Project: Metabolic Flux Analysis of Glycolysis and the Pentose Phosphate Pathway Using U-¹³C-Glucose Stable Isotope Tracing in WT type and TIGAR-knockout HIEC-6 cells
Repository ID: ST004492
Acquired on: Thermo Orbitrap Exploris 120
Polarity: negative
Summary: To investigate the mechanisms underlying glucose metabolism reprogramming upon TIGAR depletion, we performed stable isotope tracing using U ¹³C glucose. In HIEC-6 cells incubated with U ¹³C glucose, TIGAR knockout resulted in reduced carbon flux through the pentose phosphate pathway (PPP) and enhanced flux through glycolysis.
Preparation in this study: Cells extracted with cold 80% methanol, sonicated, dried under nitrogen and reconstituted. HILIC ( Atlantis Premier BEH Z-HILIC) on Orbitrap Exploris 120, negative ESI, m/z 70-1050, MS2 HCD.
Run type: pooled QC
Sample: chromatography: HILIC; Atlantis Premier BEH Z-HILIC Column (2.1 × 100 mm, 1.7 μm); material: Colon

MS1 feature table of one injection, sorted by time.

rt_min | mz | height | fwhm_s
4.72 | 492.9903 | 1.4e5 | 3
4.73 | 239.0771 | 6.6e5 | 2
4.73 | 308.0987 | 3.5e5 | 4
4.74 | 280.1037 | 3.2e5 | 3
4.74 | 566.0928 | 2.6e5 | 5
4.74 | 160.0615 | 2.5e5 | 3
4.74 | 101.0608 | 2.0e5 | 56
4.74 | 497.0438 | 1.8e5 | 5
4.74 | 437.0223 | 1.3e5 | 4
4.74 | 380.1049 | 6.4e5 | 4
4.74 | 462.1086 | 4.6e5 | 4
4.74 | 484.0899 | 4.0e5 | 4
4.74 | 402.0870 | 3.6e5 | 4
4.74 | 333.0374 | 3.1e5 | 3
4.74 | 334.0349 | 3.1e5 | 5
4.74 | 544.1115 | 3.0e5 | 4
4.74 | 701.1959 | 2.9e5 | 3
4.74 | 293.1758 | 2.5e5 | 4
4.74 | 626.1140 | 2.2e5 | 5
4.74 | 220.0700 | 2.1e5 | 4
4.74 | 559.1714 | 2.1e5 | 3
4.74 | 641.1742 | 1.9e5 | 3
4.74 | 357.1392 | 1.6e5 | 3
4.74 | 708.1164 | 1.5e5 | 5
4.74 | 377.0609 | 1.3e5 | 4
4.74 | 425.1264 | 1.3e5 | 4
4.75 | 87.0563 | 1.1e6 | 3
4.75 | 201.0709 | 9.7e5 | 4
4.75 | 537.1900 | 9.0e5 | 3
4.75 | 199.0723 | 8.7e5 | 3
4.75 | 694.2750 | 7.1e5 | 2
4.75 | 619.1935 | 5.2e5 | 3
4.75 | 274.0575 | 5.2e5 | 4
4.75 | 314.0296 | 4.8e5 | 3
4.75 | 199.0854 | 3.0e5 | 3
4.75 | 384.1497 | 2.3e5 | 3
4.75 | 783.1992 | 2.2e5 | 3
4.75 | 776.2770 | 2.2e5 | 2
4.75 | 113.0720 | 1.7e5 | 3
4.75 | 393.1505 | 1.7e5 | 4
